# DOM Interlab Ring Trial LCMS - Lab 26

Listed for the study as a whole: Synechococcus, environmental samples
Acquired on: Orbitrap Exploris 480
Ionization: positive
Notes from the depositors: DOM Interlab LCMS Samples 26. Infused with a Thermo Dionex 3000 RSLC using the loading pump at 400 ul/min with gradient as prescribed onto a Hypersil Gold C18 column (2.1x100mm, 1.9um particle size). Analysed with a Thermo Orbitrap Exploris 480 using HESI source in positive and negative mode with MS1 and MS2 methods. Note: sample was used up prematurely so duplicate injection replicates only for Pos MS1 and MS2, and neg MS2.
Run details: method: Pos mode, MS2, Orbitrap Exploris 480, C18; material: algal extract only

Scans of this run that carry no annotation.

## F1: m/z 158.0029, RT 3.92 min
{"productMz": [158.003, 148.019, 130.008, 125.002, 106.992, 97.008], "intensity": [9, 11, 3, 100, 18, 11]}

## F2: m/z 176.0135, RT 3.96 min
{"productMz": [176.013, 158.003, 153.049, 125.002, 115.009, 106.992, 71.014, 70.976, 54.930, 47.038, 42.990], "intensity": [86, 86, 46, 100, 36, 50, 33, 33, 39, 35, 38]}

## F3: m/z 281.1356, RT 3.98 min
{"productMz": [281.136, 257.967, 223.093, 203.150, 203.085, 202.078, 191.105, 176.154, 126.841, 123.080, 69.103], "intensity": [100, 4, 5, 2, 17, 78, 2, 3, 2, 3, 2]}

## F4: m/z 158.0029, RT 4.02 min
{"productMz": [158.003, 148.019, 130.008, 125.003, 106.992, 97.008], "intensity": [10, 11, 3, 100, 18, 13]}

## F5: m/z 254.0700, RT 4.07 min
{"productMz": [254.067, 249.065, 233.753, 231.054, 213.044, 203.085, 202.078, 198.081, 196.868, 164.163, 57.056], "intensity": [27, 8, 5, 25, 8, 19, 100, 21, 4, 5, 4]}

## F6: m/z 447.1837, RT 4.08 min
{"productMz": [447.184, 355.090, 301.998, 290.225, 203.084, 202.078, 110.937, 51.039], "intensity": [62, 4, 4, 3, 16, 100, 3, 4]}

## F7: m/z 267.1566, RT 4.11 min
{"productMz": [267.157, 249.148, 245.928, 244.075, 220.906, 203.085, 202.078, 152.019, 149.096, 127.075, 123.080, 109.065, 59.965], "intensity": [100, 1, 1, 4, 2, 6, 30, 1, 1, 1, 3, 1, 1]}

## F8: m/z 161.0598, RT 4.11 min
{"productMz": [161.060, 158.059, 155.106, 150.053, 147.049, 138.044, 133.101, 129.038, 120.033, 97.065, 56.965], "intensity": [8, 6, 6, 3, 34, 100, 2, 9, 3, 5, 11]}

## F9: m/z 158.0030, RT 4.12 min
{"productMz": [158.003, 148.019, 130.008, 125.003, 106.992, 97.008, 78.997], "intensity": [11, 9, 4, 100, 31, 12, 3]}

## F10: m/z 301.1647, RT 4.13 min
{"productMz": [301.164, 273.042, 251.240, 245.138, 203.085, 202.078, 181.122, 163.112, 158.975, 153.112, 153.055, 139.112, 135.117, 122.830, 121.101, 115.039, 93.928, 57.889], "intensity": [12, 5, 3, 11, 16, 100, 3, 5, 3, 3, 3, 4, 4, 3, 4, 3, 3, 4]}

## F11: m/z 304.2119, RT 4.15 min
{"productMz": [280.869, 226.894, 208.883, 203.085, 202.078, 130.086, 51.029], "intensity": [16, 12, 8, 24, 100, 4, 4]}

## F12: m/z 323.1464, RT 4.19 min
{"productMz": [323.147, 305.136, 300.039, 294.876, 282.028, 269.152, 265.105, 254.034, 235.131, 230.742, 203.084, 202.078, 151.884, 124.958, 84.960, 75.052], "intensity": [100, 9, 5, 1, 10, 1, 2, 1, 2, 1, 5, 26, 1, 1, 3, 1]}

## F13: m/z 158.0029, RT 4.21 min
{"productMz": [158.003, 148.019, 130.008, 125.003, 106.992, 97.008], "intensity": [9, 10, 4, 100, 19, 11]}

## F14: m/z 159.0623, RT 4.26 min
{"productMz": [155.003, 153.956, 146.961, 138.091, 137.987, 135.945, 128.951, 125.961, 125.003, 117.959, 114.971, 113.964, 107.951, 96.961, 91.955, 90.948, 73.945, 72.937, 55.934], "intensity": [3, 24, 4, 2, 10, 23, 4, 7, 6, 3, 100, 3, 5, 5, 2, 4, 2, 2, 17]}

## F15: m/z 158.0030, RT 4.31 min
{"productMz": [158.003, 148.019, 135.038, 130.008, 125.002, 106.992, 97.008], "intensity": [10, 11, 3, 3, 100, 19, 12]}

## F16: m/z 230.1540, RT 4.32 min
{"productMz": [230.155, 203.085, 202.078, 199.141, 188.144, 186.106, 176.904, 164.120, 160.077, 152.090, 127.033, 99.044, 91.918, 72.081, 71.049], "intensity": [88, 24, 100, 3, 5, 4, 3, 3, 3, 3, 4, 7, 3, 3, 4]}

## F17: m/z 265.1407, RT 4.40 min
{"productMz": [265.142, 255.906, 219.138, 205.123, 205.084, 203.084, 202.078, 169.885, 153.041, 140.824, 136.112, 127.039, 101.060], "intensity": [59, 3, 5, 3, 8, 18, 100, 3, 10, 3, 7, 3, 3]}

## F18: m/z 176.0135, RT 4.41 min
{"productMz": [176.013, 158.003, 156.096, 153.050, 125.002, 124.993, 114.907, 111.886, 106.992], "intensity": [69, 57, 41, 45, 100, 37, 41, 39, 43]}

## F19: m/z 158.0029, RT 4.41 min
{"productMz": [158.003, 148.018, 130.008, 125.003, 106.992, 97.008], "intensity": [9, 12, 3, 100, 20, 13]}

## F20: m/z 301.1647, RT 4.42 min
{"productMz": [301.164, 293.882, 289.275, 227.128, 203.083, 202.078, 191.107, 181.123, 74.061, 60.938, 57.018], "intensity": [12, 3, 3, 9, 24, 100, 6, 7, 4, 3, 3]}

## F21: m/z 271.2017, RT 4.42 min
{"productMz": [271.201, 247.872, 225.196, 203.086, 202.078, 115.123], "intensity": [68, 4, 3, 24, 100, 5]}

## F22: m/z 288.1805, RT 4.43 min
{"productMz": [288.179, 281.025, 242.175, 203.106, 203.083, 202.078, 200.765, 188.092, 142.086, 141.827, 91.109, 57.055], "intensity": [5, 3, 4, 3, 19, 100, 3, 6, 4, 3, 3, 3]}

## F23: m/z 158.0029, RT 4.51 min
{"productMz": [158.003, 148.019, 130.008, 125.003, 106.992, 97.008], "intensity": [9, 13, 4, 100, 21, 12]}

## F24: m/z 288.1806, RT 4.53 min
{"productMz": [288.177, 242.175, 203.082, 202.078, 188.092, 132.029, 60.063], "intensity": [6, 8, 21, 100, 7, 21, 3]}

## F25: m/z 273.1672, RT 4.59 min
{"productMz": [273.167, 203.085, 202.078, 177.829, 107.924, 71.093, 59.999], "intensity": [57, 21, 100, 3, 3, 3, 4]}

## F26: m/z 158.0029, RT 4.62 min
{"productMz": [158.003, 148.019, 130.008, 125.003, 106.992, 97.008, 78.997], "intensity": [11, 10, 4, 100, 32, 12, 3]}

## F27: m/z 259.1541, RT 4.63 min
{"productMz": [259.153, 253.823, 225.813, 203.128, 203.084, 202.078, 125.096, 97.101], "intensity": [11, 3, 3, 4, 17, 100, 7, 4]}

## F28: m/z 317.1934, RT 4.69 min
{"productMz": [317.193, 243.960, 203.083, 202.078, 158.951, 94.929, 57.004, 54.918], "intensity": [100, 2, 15, 90, 2, 2, 2, 2]}

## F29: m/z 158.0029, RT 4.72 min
{"productMz": [158.003, 148.019, 130.008, 125.003, 106.992, 97.008, 78.997], "intensity": [10, 11, 4, 100, 31, 11, 4]}

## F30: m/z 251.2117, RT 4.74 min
{"productMz": [251.210, 234.185, 222.185, 208.170, 206.191, 204.175, 203.084, 202.078, 193.084, 152.107, 114.128, 59.049], "intensity": [100, 65, 42, 11, 6, 10, 11, 49, 3, 3, 2, 2]}

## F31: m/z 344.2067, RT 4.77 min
{"productMz": [344.204, 280.152, 203.084, 202.078, 163.018, 158.118, 133.144, 114.927, 105.116], "intensity": [4, 2, 19, 100, 2, 4, 3, 2, 2]}

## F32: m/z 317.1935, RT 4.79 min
{"productMz": [317.194, 242.783, 203.085, 202.078, 184.105, 168.140, 152.812, 99.044, 93.039], "intensity": [33, 2, 17, 100, 4, 2, 3, 3, 3]}

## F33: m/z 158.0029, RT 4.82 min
{"productMz": [158.003, 148.018, 130.008, 125.003, 106.992, 97.008, 78.997], "intensity": [10, 11, 4, 100, 30, 12, 4]}

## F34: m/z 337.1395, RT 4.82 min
{"productMz": [302.772, 203.083, 202.078, 164.071], "intensity": [3, 19, 100, 3]}

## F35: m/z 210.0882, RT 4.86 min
{"productMz": [210.089, 203.083, 202.078, 194.062, 193.086, 192.102, 186.966, 165.092, 151.112, 150.091, 132.888, 130.897, 107.885], "intensity": [35, 20, 100, 5, 11, 6, 10, 3, 4, 5, 3, 3, 3]}

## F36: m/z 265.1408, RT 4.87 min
{"productMz": [265.141, 262.823, 247.131, 207.099, 205.122, 203.083, 202.078, 172.092, 169.933, 149.060, 137.880, 137.096, 123.081, 82.874], "intensity": [100, 1, 2, 14, 1, 5, 21, 1, 1, 1, 1, 1, 1, 1]}

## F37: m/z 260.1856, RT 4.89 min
{"productMz": [203.085, 202.078, 186.149, 67.012], "intensity": [16, 100, 5, 4]}

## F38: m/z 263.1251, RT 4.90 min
{"productMz": [263.125, 235.181, 217.122, 203.106, 203.083, 203.070, 202.078, 137.046, 72.068], "intensity": [100, 2, 2, 2, 13, 3, 77, 2, 2]}

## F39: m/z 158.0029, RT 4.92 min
{"productMz": [158.003, 148.019, 130.008, 125.003, 106.992, 97.008, 78.997], "intensity": [9, 11, 5, 100, 29, 9, 4]}

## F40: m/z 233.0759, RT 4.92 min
{"productMz": [233.076, 215.143, 203.084, 202.078, 197.117, 175.892, 173.132, 165.091, 137.096, 65.932], "intensity": [52, 2, 19, 100, 2, 2, 2, 2, 3, 2]}

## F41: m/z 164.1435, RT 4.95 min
{"productMz": [164.143, 140.982, 136.076, 131.974, 122.060, 61.006, 47.987], "intensity": [100, 3, 4, 3, 4, 2, 2]}

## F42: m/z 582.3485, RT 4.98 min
{"productMz": [582.349, 508.154, 420.295, 340.157, 285.822, 238.161, 229.143, 203.084, 202.078, 65.902], "intensity": [38, 4, 7, 3, 3, 3, 16, 19, 100, 3]}

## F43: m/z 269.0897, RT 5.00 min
{"productMz": [269.089, 251.127, 233.118, 209.117, 203.084, 202.078, 123.042, 109.101, 101.122], "intensity": [59, 2, 3, 2, 19, 100, 2, 3, 2]}

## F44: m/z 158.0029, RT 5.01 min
{"productMz": [158.003, 148.019, 130.008, 125.002, 106.992, 97.008], "intensity": [9, 13, 4, 100, 19, 12]}

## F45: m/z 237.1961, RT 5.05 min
{"productMz": [237.196, 231.933, 219.150, 219.138, 219.102, 213.923, 203.939, 203.085, 202.078, 191.106, 179.106, 177.127, 177.091, 169.933, 134.123, 123.117, 109.065, 77.915, 55.934], "intensity": [100, 8, 3, 3, 4, 49, 4, 13, 96, 4, 3, 3, 4, 20, 2, 2, 3, 2, 4]}

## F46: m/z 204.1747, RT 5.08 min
{"productMz": [204.175, 202.078, 188.928, 186.091, 131.086, 121.886, 93.108, 48.901], "intensity": [90, 100, 3, 3, 3, 4, 3, 3]}

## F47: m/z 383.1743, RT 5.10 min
{"productMz": [383.174, 365.164, 270.101, 269.106, 252.091, 247.085, 229.075, 211.064, 203.083, 202.078], "intensity": [100, 4, 3, 3, 13, 39, 77, 7, 2, 12]}

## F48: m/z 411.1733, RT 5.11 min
{"productMz": [411.171, 217.081, 203.085, 202.078], "intensity": [21, 100, 12, 64]}

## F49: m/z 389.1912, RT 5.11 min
{"productMz": [373.045, 369.184, 333.165, 252.843, 240.728, 217.081, 211.201, 203.083, 203.071, 202.078, 61.036], "intensity": [3, 7, 6, 3, 3, 52, 3, 21, 3, 100, 3]}

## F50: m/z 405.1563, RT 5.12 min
{"productMz": [405.155, 337.149, 315.085, 308.351, 281.217, 266.957, 210.949, 207.953, 203.085, 202.078, 153.853, 136.917, 85.914, 52.923, 52.056], "intensity": [12, 3, 3, 3, 3, 3, 3, 3, 20, 100, 3, 3, 3, 3, 3]}

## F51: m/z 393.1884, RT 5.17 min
{"productMz": [393.188, 247.130, 236.265, 231.135, 203.084, 202.078, 166.851, 86.103], "intensity": [100, 33, 2, 2, 15, 72, 2, 2]}

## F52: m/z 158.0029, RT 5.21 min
{"productMz": [158.003, 148.018, 130.008, 125.002, 106.992, 97.008], "intensity": [10, 15, 5, 100, 18, 12]}

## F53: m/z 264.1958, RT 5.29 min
{"productMz": [264.196, 246.185, 246.149, 203.082, 202.078, 155.140, 120.090, 114.846, 94.952, 78.943, 50.040], "intensity": [100, 16, 6, 13, 55, 2, 2, 2, 2, 2, 2]}

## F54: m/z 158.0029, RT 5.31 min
{"productMz": [158.003, 148.019, 130.008, 125.002, 106.992, 97.008], "intensity": [9, 15, 5, 100, 19, 12]}

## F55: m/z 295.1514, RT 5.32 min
{"productMz": [295.151, 237.110, 235.095, 232.292, 228.044, 227.066, 221.118, 203.085, 202.078, 200.760, 181.084, 163.889, 123.042, 112.102, 69.045, 58.074], "intensity": [100, 8, 11, 4, 7, 4, 4, 16, 97, 3, 8, 4, 14, 4, 4, 4]}

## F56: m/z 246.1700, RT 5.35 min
{"productMz": [203.085, 202.078, 195.932, 69.059], "intensity": [18, 100, 3, 3]}

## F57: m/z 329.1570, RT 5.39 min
{"productMz": [329.157, 288.106, 243.800, 215.126, 203.085, 202.078, 200.808, 154.892, 54.901], "intensity": [76, 2, 3, 3, 18, 100, 2, 3, 3]}

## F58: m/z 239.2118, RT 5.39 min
{"productMz": [239.212, 221.201, 221.117, 203.084, 202.078, 193.122, 183.107, 182.104, 181.086, 179.107, 175.112, 169.035, 164.071, 151.075, 133.102, 123.081, 113.060, 111.044, 109.101, 109.065, 93.070, 89.060], "intensity": [55, 31, 8, 18, 100, 6, 3, 4, 4, 6, 3, 4, 10, 3, 3, 4, 3, 3, 3, 4, 3, 3]}

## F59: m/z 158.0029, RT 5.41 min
{"productMz": [158.003, 148.019, 130.008, 125.003, 106.992, 97.008], "intensity": [10, 15, 4, 100, 19, 12]}

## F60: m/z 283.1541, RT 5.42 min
{"productMz": [283.152, 266.138, 265.144, 247.133, 209.079, 205.123, 203.083, 202.078, 157.917, 145.036, 133.102, 126.128, 123.080, 66.889, 60.037], "intensity": [13, 3, 10, 7, 4, 4, 17, 100, 4, 3, 4, 5, 4, 4, 3]}
